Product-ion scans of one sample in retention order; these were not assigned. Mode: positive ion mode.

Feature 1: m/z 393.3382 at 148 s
{"mz": [141.0859,156.0979,157.0042,195.1186,209.0736,211.0491,212.1693,213.0920,213.1539,216.0944,221.0719,226.0822,226.1062,251.0860,285.1764,292.0045,298.1605,303.0628,322.1108,329.1664,333.1641,342.0409,347.0752,352.9159,373.1096,379.1644,379.7342,385.9519],
 "intensity": [810,689,879,689,707,776,689,672,913,948,707,776,776,793,672,689,879,724,758,724,810,999,758,707,793,862,793,862]}

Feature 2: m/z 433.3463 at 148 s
{"mz": [116.9100,119.0150,138.0628,174.0224,190.9909,193.0589,215.1331,244.0201,265.9129,281.9330,301.1641,303.0836,304.0995,317.1765,321.6931,340.9818,354.0532,356.9269,381.0032,389.0855,391.7275,417.1022,417.7079,431.2650],
 "intensity": [339,642,660,446,607,999,660,803,696,767,589,642,553,143,803,250,928,713,964,642,945,660,286,981]}

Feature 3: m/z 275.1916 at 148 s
{"mz": [102.9451,128.0569,130.0167,141.9262,145.9583,159.0863,163.9509,184.0375,188.0726,192.0759,193.9668,194.0527,202.0837,204.0900,215.0543,217.0871,222.1561,230.0096,231.1729,240.0638,257.2465,258.0705,259.0208],
 "intensity": [455,321,259,446,357,446,143,366,321,410,401,357,999,419,437,357,348,312,134,455,535,312,321]}

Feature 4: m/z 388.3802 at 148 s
{"mz": [118.1590,121.1015,132.1056,133.0771,133.0955,149.0881,177.1151,201.0528,207.1332,208.1453,221.1429,236.9753,279.1634,281.0817,283.1806,293.9493,297.0654,308.2462,315.0432,319.0930,324.1173,330.1383,356.1642,368.9433,371.2256,371.2667,371.4203,372.2279],
 "intensity": [166,191,162,216,162,237,270,166,641,221,175,125,121,258,191,133,183,166,104,150,154,162,196,162,999,171,67,183]}

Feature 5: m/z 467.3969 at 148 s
{"mz": [185.0376,199.0546,209.0679,219.2768,239.1243,243.0822,247.0945,277.1059,281.1372,286.1315,287.1422,300.1566,310.9167,352.3367,363.2212,373.1211,399.2619,407.1691,453.1474,462.0562,464.4588,465.0294,465.1624,465.2397,465.3062],
 "intensity": [542,508,136,102,678,796,559,559,644,881,694,576,745,373,457,999,728,813,745,423,271,220,711,711,644]}

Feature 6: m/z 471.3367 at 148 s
{"mz": [140.0102,163.0350,172.0592,186.1274,218.1027,234.8695,235.1410,240.9834,243.0822,259.0816,260.1268,283.1538,308.1484,319.0717,321.0831,342.9615,350.0695,374.8488,384.1830,412.0177,413.2748,434.2371,468.1713,469.1638,469.2138,469.2438,469.3216,469.3870],
 "intensity": [453,476,662,418,407,395,418,558,465,523,488,325,755,639,395,476,604,592,546,592,337,325,465,999,465,441,453,465]}

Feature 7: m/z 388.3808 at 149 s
{"mz": [128.0953,177.1073,203.1264,207.1423,210.1512,211.0060,221.1353,229.1144,252.0835,263.0879,263.1396,264.9406,298.0198,303.0423,307.9985,309.1834,323.1118,327.2093,329.2064,349.8241,367.1685,371.2247,372.0690,372.2286,373.2021,384.4291,386.0655,386.8792],
 "intensity": [229,191,215,521,129,182,148,268,253,124,258,153,186,191,239,225,249,186,253,287,215,999,239,445,143,115,172,239]}

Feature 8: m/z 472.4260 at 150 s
{"mz": [114.0278,158.9652,185.0405,185.1732,195.1021,203.0924,221.0189,234.0866,259.0818,277.0962,291.0772,313.0300,325.1573,359.1939,380.0254,380.9724,383.2479,387.1728,406.9888,413.2542,415.1299,431.3769,455.2129,455.2456,456.2641,462.1977,469.2487,470.1759],
 "intensity": [899,782,683,882,849,533,916,849,566,749,616,633,550,699,550,649,533,583,616,566,999,749,550,716,832,699,533,633]}

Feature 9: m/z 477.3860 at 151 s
{"mz": [103.0604,120.0813,141.0720,142.9548,178.1125,227.0800,235.1383,243.1292,261.1424,273.7282,283.1409,296.1989,310.2132,326.1667,327.0045,336.0875,347.7174,386.8169,387.2458,392.0827,392.2404,396.1476,403.9960,423.2332,445.0016,448.1511,469.7320,475.2944],
 "intensity": [409,852,982,900,622,786,819,491,540,606,557,491,754,508,704,754,688,442,852,442,639,524,557,409,622,900,999,524]}

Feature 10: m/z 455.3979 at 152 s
{"mz": [99.0400,133.0888,153.0528,173.0894,179.0378,195.0717,204.9343,227.0920,233.0225,261.1359,267.1217,277.1494,281.1355,305.1627,309.1277,380.0490,394.0552,399.2347,431.2533,436.1223,437.0952,451.1552,453.1100,453.2244,453.2540],
 "intensity": [741,548,999,451,741,580,322,403,661,564,757,532,645,709,548,677,129,467,274,612,451,451,500,741,612]}

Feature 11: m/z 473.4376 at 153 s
{"mz": [155.0632,156.9970,219.0120,285.0358,293.9702,313.1993,327.1635,355.0504,356.2136,367.9471,381.6916,387.0987,395.2253,398.9128,424.1260,430.2539,431.1128,436.8539,441.1607,455.2470,455.4638,456.2565,457.2491,470.2755,470.8798,471.1087,471.2089,471.3011],
 "intensity": [109,285,194,291,321,230,200,260,218,236,115,115,188,236,200,279,260,194,242,999,151,285,212,194,151,200,224,242]}

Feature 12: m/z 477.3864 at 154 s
{"mz": [114.9071,121.9088,133.0566,142.9809,162.0711,171.1133,201.0841,202.0757,263.1429,287.0785,316.2243,323.1333,328.1604,338.0784,358.0749,400.1097,401.0576,401.2010,415.2516,415.2800,422.3615,432.8579,435.2291,441.8964,460.2066,462.1423,469.2230,469.9000],
 "intensity": [256,418,621,608,486,500,540,634,756,702,999,661,364,432,567,567,256,553,661,405,405,553,675,418,432,459,648,351]}

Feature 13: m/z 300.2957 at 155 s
{"mz": [102.0946,109.0600,130.1075,131.0489,145.0584,149.0556,158.1258,161.1023,166.9739,175.0162,191.0653,192.2223,203.0641,207.0933,210.9568,236.1094,238.1072,239.0230,239.0846,239.1215,245.1094,250.0751,258.2538,263.0718,263.1235,264.1283,267.1606,298.2363],
 "intensity": [709,557,639,627,476,616,616,441,465,534,488,511,999,441,546,441,430,569,441,569,802,476,546,500,500,523,453,534]}

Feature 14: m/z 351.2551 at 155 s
{"mz": [98.9785,107.0495,129.0938,134.9846,182.0536,183.9432,184.9485,204.0122,207.0933,207.1219,217.0609,222.8419,235.1015,237.0460,251.0074,251.1524,269.2396,271.9367,274.0869,279.0639,289.1420,315.1989,333.2915,349.1775],
 "intensity": [759,277,888,851,981,500,629,814,832,592,518,111,999,888,684,832,333,666,740,740,592,647,481,703]}

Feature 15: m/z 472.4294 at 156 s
{"mz": [111.0389,114.1426,149.0713,151.0359,213.0748,225.1619,253.0670,258.1379,262.0981,281.1420,317.6944,346.0420,351.1354,367.1876,383.2557,393.2101,426.1197,431.2406,440.5254,452.1826,452.9360,455.1323,455.2487,456.2497,457.2445,464.5064,469.2057,470.3917],
 "intensity": [203,331,182,176,240,262,171,219,203,305,187,208,246,160,187,160,342,219,310,166,203,198,999,267,160,262,182,171]}

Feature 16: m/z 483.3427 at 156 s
{"mz": [136.0734,173.0972,183.2287,209.8370,211.0724,255.0684,265.0734,285.1095,297.1137,299.1064,315.1260,316.1181,324.9995,330.9272,356.9761,366.2236,367.0847,367.1838,390.0795,417.2611,441.2899,445.7907,451.1676,458.2279,463.1822,469.1884,481.1684,481.2557],
 "intensity": [666,699,483,999,849,633,849,516,732,516,616,666,832,566,766,633,649,766,599,533,483,516,516,566,999,566,749,682]}

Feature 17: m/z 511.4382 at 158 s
{"mz": [91.0491,127.0839,133.0658,158.9753,167.0717,187.1307,193.1615,209.0480,211.0754,212.0972,233.0801,239.1000,271.7203,281.1421,287.1088,303.0805,315.1213,318.0103,329.1632,351.0385,385.0147,415.2719,438.2440,450.1033,469.1498,482.1992,491.8908,498.1552],
 "intensity": [946,929,753,771,631,596,543,578,876,736,736,613,648,561,683,666,736,683,666,911,718,561,946,736,999,561,736,806]}

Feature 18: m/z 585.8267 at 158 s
{"mz": [101.0561,110.0639,166.0829,212.0798,243.0050,245.1375,247.1011,250.9633,254.1033,259.2934,309.1556,359.1677,391.1808,404.9323,405.2286,422.0917,458.2281,464.1550,477.2309,481.2253,494.1043,496.0595,525.0901,532.5624,543.0928,550.3135,583.8774,584.2958],
 "intensity": [590,545,530,787,575,999,560,621,606,696,545,651,817,757,696,606,848,803,590,545,651,530,545,939,651,727,742,696]}

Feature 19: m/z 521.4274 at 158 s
{"mz": [81.0004,98.0306,182.0509,211.0870,213.1068,233.0801,253.0291,257.0649,271.0745,289.0981,291.0672,296.9012,301.1092,307.1332,314.0343,346.2865,348.9948,381.0581,407.1295,416.1604,431.1581,431.2036,433.3549,442.5240,475.2378,492.1247,502.7847,519.0931],
 "intensity": [734,640,640,515,827,624,453,515,671,702,765,515,656,874,811,936,578,546,500,765,656,562,468,624,999,765,952,562]}

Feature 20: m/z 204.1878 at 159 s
{"mz": [112.1509,132.0977,141.0554,157.9483,157.9858,158.1136,159.1133,165.0843,186.1078],
 "intensity": [187,143,187,194,48,999,129,92,282]}

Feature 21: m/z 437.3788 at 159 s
{"mz": [90.0682,110.0639,140.0340,147.8542,153.1119,171.0821,186.0218,186.0462,193.0509,195.0300,196.8599,213.9210,221.0693,247.0229,258.7074,263.0009,267.1119,293.9599,327.3895,334.1532,347.2684,378.0189,380.1808,391.1454,393.4036,394.0196,408.1942,430.4767],
 "intensity": [874,703,874,453,578,515,469,999,734,718,656,547,734,968,469,718,531,828,484,531,812,609,593,421,781,703,734,921]}

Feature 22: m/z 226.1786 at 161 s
{"mz": [121.0449,123.0431,123.1137,125.9538,135.0773,148.9573,151.0385,151.0703,166.0831,170.0557,182.9490,185.9812,190.9996,194.1447,207.0535,207.0993,208.0769,209.0741],
 "intensity": [671,921,593,562,609,671,625,468,484,859,859,297,609,999,609,546,468,484]}

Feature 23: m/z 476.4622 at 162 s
{"mz": [133.0836,166.0832,178.1126,221.1258,225.0966,240.0576,254.0751,279.1242,283.1479,295.9184,312.0527,313.1081,317.1313,330.8409,331.1487,348.1854,352.1845,358.1733,358.2110,384.1958,393.1319,415.2603,424.2412,435.2173,437.0582,451.9548,459.2796,460.2824],
 "intensity": [431,164,173,142,231,160,182,173,164,200,222,164,173,204,173,213,182,164,142,142,182,280,146,186,209,186,999,258]}

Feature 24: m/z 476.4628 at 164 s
{"mz": [133.0811,151.0702,175.0953,177.1143,224.7771,237.0339,239.8361,249.9747,251.0108,265.0121,265.1617,296.1955,302.0424,310.0801,354.2148,371.2216,384.1916,388.0899,415.2965,416.2705,419.2229,428.1598,444.3135,448.4250,459.2751,460.1642,462.3522,467.9139],
 "intensity": [128,110,95,98,120,100,93,110,158,113,103,123,113,140,105,108,120,110,95,110,100,115,105,93,999,93,145,143]}

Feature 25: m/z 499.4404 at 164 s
{"mz": [123.0430,167.0666,180.0617,209.1229,215.0518,227.2120,241.1352,245.8984,248.1313,259.1366,265.1708,267.1539,273.1031,287.1461,288.1450,297.1037,311.0655,327.0765,334.0479,366.9859,384.6714,393.2184,405.2168,408.1944,451.0708,473.0846,496.3097,497.2343],
 "intensity": [796,813,796,525,881,593,965,474,627,322,728,999,474,576,660,779,440,372,593,593,745,407,711,779,627,982,711,576]}

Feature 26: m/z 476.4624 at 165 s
{"mz": [121.0666,133.0807,148.1665,160.9887,167.1025,177.1051,194.9104,199.0941,204.1118,225.0891,261.8501,265.1696,281.0553,285.0793,324.6660,344.1569,346.7791,353.2154,371.2207,372.2380,401.0894,414.2872,415.2533,432.2537,433.1767,459.2785,460.2845,461.2975],
 "intensity": [112,140,131,190,125,152,174,137,115,156,121,330,149,128,137,121,146,131,128,162,128,115,140,115,125,999,224,174]}

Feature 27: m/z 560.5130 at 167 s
{"mz": [117.1124,125.0215,143.0879,155.0656,177.1100,181.0421,190.1121,217.0990,232.8917,265.1803,276.1266,280.1419,287.1518,322.1325,331.1773,350.0549,355.1663,369.0812,443.1520,444.8711,449.1833,455.2724,475.0381,518.4766,525.3270,543.2985,544.3067,558.4465],
 "intensity": [165,134,128,116,131,144,159,116,125,119,122,122,156,116,122,134,131,125,144,128,119,180,137,137,177,999,192,125]}

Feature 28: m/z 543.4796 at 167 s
{"mz": [88.0196,111.0451,133.0812,135.0170,154.9343,163.0681,165.1073,189.0983,222.1385,238.1164,243.1183,245.1250,246.9102,267.1573,299.1373,301.1782,344.1051,349.1822,367.1968,373.0215,404.0117,411.2389,448.1254,481.5787,482.0811,497.2132,498.9992,541.1919],
 "intensity": [386,517,999,368,491,438,342,403,342,438,412,447,412,456,403,342,351,649,342,359,412,395,526,377,403,351,412,403]}

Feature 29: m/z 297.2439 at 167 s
{"mz": [107.0478,123.0429,125.0597,136.8987,141.0648,147.0785,176.0311,202.1124,204.0549,211.0726,225.0693,235.0741,239.0930,239.2261,249.0769,250.2136,251.1556,253.1145,254.0366,257.2470,258.0904,258.1699,258.2434,270.0859,279.1385,283.1708,294.2498,295.1388],
 "intensity": [271,318,230,302,230,236,246,225,230,435,251,271,230,256,271,230,277,246,225,625,307,225,246,251,999,246,230,328]}

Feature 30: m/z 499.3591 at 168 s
{"mz": [101.8559,107.9677,132.0966,151.0359,182.0537,186.0761,189.1614,209.0768,218.8707,254.0240,265.1675,267.1737,277.0865,291.1012,301.1576,305.1522,307.1332,336.0583,343.0984,344.9696,349.9285,395.1303,410.1141,411.2190,412.2364,455.2344,456.1477,497.1743],
 "intensity": [749,602,646,999,720,602,588,646,661,602,676,676,823,749,632,632,779,676,690,617,617,690,749,632,676,632,705,602]}

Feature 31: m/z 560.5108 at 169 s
{"mz": [109.9012,111.0347,133.0831,151.0971,181.0456,198.9005,240.0734,261.1391,266.9786,283.1777,305.1592,307.8292,322.0934,348.1771,365.9649,411.2169,419.2228,425.1388,433.9309,442.0639,456.2540,499.2752,506.1815,515.8840,543.2964,544.2990,557.2109,558.3764],
 "intensity": [109,131,246,147,104,120,106,134,104,131,229,106,101,123,142,104,112,109,112,150,109,139,123,123,999,554,104,112]}

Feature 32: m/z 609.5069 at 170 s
{"mz": [137.0571,137.0758,189.0082,207.0734,247.0605,271.1860,286.0445,295.0732,337.0037,353.1445,386.1206,415.1180,415.3572,419.0965,428.8723,454.9161,455.9310,478.0747,484.1632,491.1719,495.1798,518.9347,526.2993,561.1682,590.2899,594.2172,606.2190,607.2189],
 "intensity": [777,796,943,684,703,684,629,814,740,721,666,537,703,999,537,684,574,684,537,684,999,870,574,592,684,870,629,759]}

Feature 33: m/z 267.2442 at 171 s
{"mz": [110.0682,113.0695,128.9866,130.9944,131.0764,133.0337,141.0980,150.0862,165.1228,175.0400,177.0042,179.0671,188.1884,193.0399,207.1307,208.0395,215.9105,221.0250,229.0393,231.1401,238.1320,251.1306,262.9301,264.3258,265.1028,265.1402,265.1967],
 "intensity": [628,628,725,628,242,773,821,515,338,596,773,886,870,854,515,708,435,741,596,483,580,564,242,354,773,999,161]}

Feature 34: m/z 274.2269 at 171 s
{"mz": [86.9143,97.0951,158.9528,164.9771,177.9824,216.1972,226.0318,228.0606,254.0337,263.0753,272.0912],
 "intensity": [118,784,764,842,666,470,823,999,725,646,470]}

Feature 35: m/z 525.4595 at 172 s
{"mz": [85.0379,129.0703,129.0997,137.0573,148.0819,149.0545,181.0485,200.0558,210.0478,219.1009,220.0677,220.1053,221.0518,221.1050,244.0673,257.0334,283.1532,285.1671,319.0725,325.1938,334.9943,339.1700,364.3759,375.1581,401.1418,423.0576,522.6315,523.1320],
 "intensity": [633,670,731,561,512,475,488,536,488,524,610,500,610,500,536,500,999,475,463,548,488,561,475,524,512,488,524,853]}

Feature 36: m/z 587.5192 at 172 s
{"mz": [99.0401,100.0466,125.0532,130.0488,133.0813,133.0981,146.0549,151.0337,165.0027,182.0539,194.0782,200.9997,221.1426,234.9982,261.1280,303.1364,306.0152,309.1945,311.9964,325.2117,393.2131,412.2450,437.2428,452.9876,481.2827,499.2891,543.3161,546.1072],
 "intensity": [505,609,540,689,884,540,735,540,655,517,551,540,528,574,999,907,735,528,540,517,712,620,655,586,620,597,666,643]}

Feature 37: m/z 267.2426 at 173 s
{"mz": [78.8904,93.0673,95.0802,115.9891,121.0580,131.0036,134.9872,139.1102,141.0887,177.1340,182.0915,189.0111,194.0726,194.1142,207.0993,210.0737,218.0827,226.8734,228.2241,232.1396,234.0596,237.1138,248.9942,249.1167,249.1450,265.1074,265.1351,265.3298],
 "intensity": [324,416,416,194,342,407,268,204,315,379,352,389,426,352,315,407,352,185,333,444,426,342,342,352,444,398,999,204]}

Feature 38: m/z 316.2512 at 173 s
{"mz": [151.0997,154.9866,158.9955,162.1068,168.0584,169.0841,181.0538,184.0461,202.1015,205.1168,223.1513,229.2353,237.1138,259.0022,272.9027,273.1427,277.2159,279.1326,279.1418,286.6879,297.1485,298.1493,299.0965,301.1476,305.1616,314.2146],
 "intensity": [634,536,621,549,475,488,390,682,353,451,427,549,414,646,439,524,366,439,634,658,427,353,451,488,999,512]}

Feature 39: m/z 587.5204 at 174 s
{"mz": [96.9050,99.0401,111.0420,116.9232,133.0844,155.0651,173.0791,184.9759,195.1230,199.0972,213.1042,239.1526,261.1254,265.1649,287.1477,308.7992,327.2099,349.1859,351.1919,352.1994,393.2124,455.2476,499.2738,509.1051,510.0304,543.3040,543.4923,544.3026],
 "intensity": [450,423,495,423,432,999,405,549,468,423,423,459,684,405,720,414,531,603,423,522,711,405,405,459,441,810,513,396]}

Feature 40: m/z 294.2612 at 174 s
{"mz": [93.0692,101.0923,101.1403,133.0856,144.0787,160.1324,161.1379,172.1066,198.1017,199.0719,205.0541,205.0968,211.0747,218.0268,219.1250,220.0293,223.8206,239.1465,241.1301,242.0354,255.8416,259.1353,264.0026,270.1419,279.1394,279.1641,281.0156,292.1205],
 "intensity": [484,452,431,557,578,704,484,494,463,515,442,484,505,621,631,515,536,494,999,568,610,568,621,526,515,515,600,694]}

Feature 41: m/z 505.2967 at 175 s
{"mz": [129.0115,182.0592,185.9785,191.0188,209.1518,215.9807,216.0012,221.9816,237.0953,241.0642,265.1482,273.1558,283.0573,307.0776,341.1884,368.0694,389.1648,415.2723,420.0505,421.2830,422.1615,447.0988,448.0754,453.4872,468.2197,471.1564,481.2257,503.1154],
 "intensity": [606,500,772,484,651,606,772,711,620,590,999,560,651,590,545,500,500,500,651,726,575,666,666,530,560,545,606,530]}

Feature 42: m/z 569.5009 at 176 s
{"mz": [106.9837,132.1104,167.0663,249.1238,267.1121,329.0299,356.6909,358.2032,363.2067,364.0035,371.1757,387.1458,408.7132,415.2560,461.2833,465.2406,493.8039,497.9824,507.3688,507.9965,537.6610,549.2734,549.3351,561.9794,566.1807,566.3629,567.3621,567.6191],
 "intensity": [671,671,716,671,790,671,686,671,790,671,671,999,701,924,761,701,761,671,716,805,716,761,776,776,745,745,790,835]}

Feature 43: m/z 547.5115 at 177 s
{"mz": [133.0836,136.0689,151.0336,175.0954,177.1124,178.1125,203.1238,221.1374,223.1601,225.1323,233.0742,237.0017,265.1629,309.1803,367.1918,371.2216,397.2365,427.0983,449.3019,455.1880,459.2921,468.0431,503.3134,504.3077,504.5356,533.2702,544.8475,545.1878],
 "intensity": [999,360,500,420,689,450,440,949,440,400,370,450,370,519,420,460,549,410,420,390,509,380,380,579,450,440,460,410]}

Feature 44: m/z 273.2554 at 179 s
{"mz": [117.9495,138.9271,140.1188,183.0969,203.9499,220.0557,223.9544,237.0982,271.2090],
 "intensity": [666,833,721,740,518,685,888,907,999]}

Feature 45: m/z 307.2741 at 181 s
{"mz": [103.0199,112.0013,133.0818,137.0594,145.1327,151.1068,179.1069,185.0676,188.1004,205.0994,207.0275,211.1101,211.9725,215.0312,217.0785,219.0944,249.1509,255.1733,278.1041,278.2103,278.8280,290.0767,305.1139,305.1575,305.2043],
 "intensity": [609,843,515,578,828,546,515,578,921,593,578,749,484,781,812,484,656,531,234,156,265,952,687,999,562]}

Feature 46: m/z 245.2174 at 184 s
{"mz": [125.0887,130.9966,135.0009,139.0726,153.0873,158.9929,170.9754,171.0997,173.8862,189.1100,197.0663,202.1097,204.0550,205.0739,214.0840,217.0786,227.1252,243.0547],
 "intensity": [147,243,183,299,193,117,61,999,198,254,259,96,218,274,228,188,406,198]}

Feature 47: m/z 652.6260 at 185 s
{"mz": [133.0566,133.0799,139.9680,151.0066,156.0808,175.0952,177.1108,181.0456,208.0853,219.0562,249.1080,265.1656,285.1285,294.1715,365.1621,374.1178,388.1368,397.2415,457.1299,490.1096,551.5933,593.8582,622.1368,634.5164,635.3798,636.3858,637.3916,644.3279],
 "intensity": [155,244,155,186,166,186,170,159,159,232,182,182,201,174,182,163,186,282,159,186,166,163,166,178,999,395,205,186]}

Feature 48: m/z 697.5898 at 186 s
{"mz": [151.0946,194.9660,221.1314,265.0865,304.1624,327.2131,342.1591,353.1257,362.6985,382.1310,396.1078,399.1432,415.1747,417.1150,464.1722,554.0636,560.1974,567.9810,572.0952,573.9862,574.6777,582.2967,601.0076,635.3898,650.7078,693.3356,693.4299,695.2330],
 "intensity": [571,517,643,643,464,678,678,874,749,643,696,517,607,749,517,999,767,482,714,625,643,643,643,660,660,982,464,464]}

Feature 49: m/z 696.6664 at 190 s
{"mz": [133.0933,177.1073,254.1001,265.1026,265.1642,268.1014,295.1825,306.0252,323.1834,347.0719,352.2177,367.1153,367.1839,396.9874,415.1747,454.9457,471.1388,506.1321,508.1890,543.3340,580.1475,617.1390,635.3937,669.6855,677.4007,679.4128,679.4583,680.4008],
 "intensity": [682,548,475,572,475,633,487,463,560,463,524,585,463,512,670,670,500,621,731,475,609,694,524,804,572,999,487,463]}

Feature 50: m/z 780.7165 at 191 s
{"mz": [111.0431,125.0563,127.0368,177.1046,197.0749,202.0559,221.1390,222.9341,237.1073,267.1216,306.1053,308.2430,319.7584,344.3340,360.1450,366.1208,407.9850,460.1553,536.1316,596.1683,603.2020,613.3413,737.1048,745.8553,751.5504,763.4422,764.4393,765.4365],
 "intensity": [191,195,237,262,178,169,212,186,178,195,169,169,182,186,191,182,195,191,216,186,317,207,300,271,174,999,309,360]}

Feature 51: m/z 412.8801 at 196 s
{"mz": [133.0842,155.0681,177.1153,179.0378,202.0333,221.1225,252.1247,253.1273,258.0836,260.0758,263.1401,274.1467,281.0653,296.1528,307.1785,315.6868,331.1699,340.1899,343.0762,360.2090,382.1620,384.2264,397.2690,403.2123,404.2341,404.7318,405.2340,411.2289],
 "intensity": [397,328,366,351,496,458,420,351,359,427,404,374,320,404,381,458,374,397,381,450,320,458,351,450,999,389,427,579]}

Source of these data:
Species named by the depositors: Homo sapiens
Mass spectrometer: maXis
Preparation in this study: Moist swabs (50% ethanol), extracted in ethanol-water (1:1); reverse-phase C18 LC, ESI positive, Bruker maXis Impact MS/MS.
Dataset: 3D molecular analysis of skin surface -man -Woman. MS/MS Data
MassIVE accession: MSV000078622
